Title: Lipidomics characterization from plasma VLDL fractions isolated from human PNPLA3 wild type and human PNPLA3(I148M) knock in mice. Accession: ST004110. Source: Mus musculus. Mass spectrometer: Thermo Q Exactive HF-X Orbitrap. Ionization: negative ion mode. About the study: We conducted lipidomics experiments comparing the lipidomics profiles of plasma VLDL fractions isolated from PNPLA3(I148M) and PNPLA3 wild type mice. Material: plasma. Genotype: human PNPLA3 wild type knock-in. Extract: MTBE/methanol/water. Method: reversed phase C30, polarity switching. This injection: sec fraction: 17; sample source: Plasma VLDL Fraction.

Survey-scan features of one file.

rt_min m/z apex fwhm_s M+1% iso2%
0.15 552.8772 6.5e4 17 - -
0.18 224.9927 9.1e4 5 - -
0.18 272.8989 5.4e4 24 - -
0.21 248.9494 2.2e5 49 - -
0.23 235.9193 5.7e4 14 - -
0.23 216.8797 5.4e4 5 - -
0.24 618.8675 5.7e4 6 - -
0.24 229.0375 5.5e4 14 - -
0.26 249.2137 6.5e4 7 - -
0.30 242.1767 6.0e4 14 - -
0.32 210.8839 2.1e5 6 - -
0.32 248.9449 1.9e5 7 - -
0.33 224.9913 8.7e4 12 - -
0.35 794.9511 7.8e4 17 - -
0.35 212.8817 7.6e4 10 - -
0.35 384.9359 5.8e4 20 - -
0.37 249.0064 2.0e5 7 - -
0.37 248.8300 6.8e4 19 - -
0.40 230.0474 2.3e5 53 - -
0.40 265.0717 5.9e4 24 - -
0.43 281.0837 6.1e4 46 - -
0.44 229.0080 8.9e4 33 - -
0.46 312.0429 7.2e4 48 - -
0.46 200.9192 5.8e4 17 - -
0.46 446.9066 5.5e4 23 - -
0.47 249.1187 6.2e4 31 - -
0.51 236.9298 1.9e5 4 - -
0.51 209.9266 8.3e4 6 - -
0.53 536.8643 5.5e4 33 - -
0.56 536.9296 7.8e4 9 - -
0.56 316.9614 5.5e4 32 - -
0.58 239.9030 6.1e4 11 - -
0.64 212.8818 8.1e4 28 - -
0.65 272.8990 5.4e4 23 - -
0.68 570.8907 1.1e5 22 - -
0.68 622.8615 7.3e4 41 - -
0.70 249.0063 1.7e5 5 - -
0.70 238.0081 1.4e5 56 - -
0.72 248.9448 2.0e5 7 - -
0.75 265.0716 7.4e4 20 - -
0.75 604.8517 7.1e4 51 - -
0.75 229.0375 6.0e4 7 - -
0.76 248.9408 1.8e5 15 - -
0.79 584.9063 9.6e4 41 - -
0.80 540.8581 6.6e4 30 - -
0.80 248.8298 5.9e4 19 - -
0.80 550.9450 5.3e4 22 - -
0.82 248.9449 1.8e5 15 - -
0.83 236.9297 1.4e5 8 - -
0.83 339.9047 6.2e4 44 - -
0.83 261.1207 5.9e4 22 - -
0.83 844.9483 5.8e4 25 - -
0.83 209.9268 5.8e4 8 - -
0.85 337.9065 1.5e5 28 - -
0.85 210.8838 1.3e5 7 - -
0.85 314.9095 1.1e5 20 - -
0.85 588.9005 8.0e4 16 - -
0.85 235.9193 6.0e4 37 - -
0.85 562.8747 5.9e4 26 - -
0.87 560.8764 1.3e5 20 - -
0.87 538.9265 7.0e4 50 - -
0.87 466.9449 5.3e4 28 - -
0.88 620.8648 1.1e5 22 - -
0.88 586.9035 9.9e4 40 - -
0.88 500.9067 6.1e4 52 - -
0.90 358.8994 2.4e5 17 - -
0.90 312.9112 2.2e5 22 - -
0.90 572.8879 1.2e5 48 - -
0.90 618.8683 7.7e4 36 - -
0.90 225.9083 6.7e4 40 - -
0.96 236.9297 8.7e4 31 - -
0.97 283.8562 9.6e4 4 - -
0.99 224.9831 1.6e5 12 - -
0.99 213.9636 1.3e5 8 - -
0.99 268.8012 1.3e5 4 - -
0.99 301.5242 8.2e4 7 - -
0.99 249.2136 8.0e4 15 - -
1.00 296.8904 2.3e5 4 - -
1.00 223.8392 2.3e5 4 - -
1.00 269.8443 1.8e5 4 - -
1.00 230.8998 1.8e5 3 - -
1.00 240.9287 1.7e5 4 - -
1.00 218.9652 1.6e5 5 - -
1.00 286.8620 1.5e5 4 - -
1.00 278.8300 1.4e5 4 - -
1.00 266.8045 1.3e5 4 - -
1.00 298.8878 1.1e5 4 - -
1.00 364.8784 1.1e5 15 - -
1.00 248.7301 1.0e5 17 - -
1.00 356.8466 8.5e4 4 - -
1.00 288.8592 8.3e4 4 - -
1.00 303.9140 6.0e4 6 - -
1.02 316.9606 2.1e5 10 - -
1.02 349.9455 2.0e5 6 - -
1.02 219.8626 1.7e5 4 - -
1.02 225.8971 1.7e5 6 - -
1.02 241.9945 1.6e5 5 - -
1.02 374.9072 1.4e5 7 - -
1.02 298.9434 1.3e5 8 - -
1.02 202.9287 1.0e5 6 - -
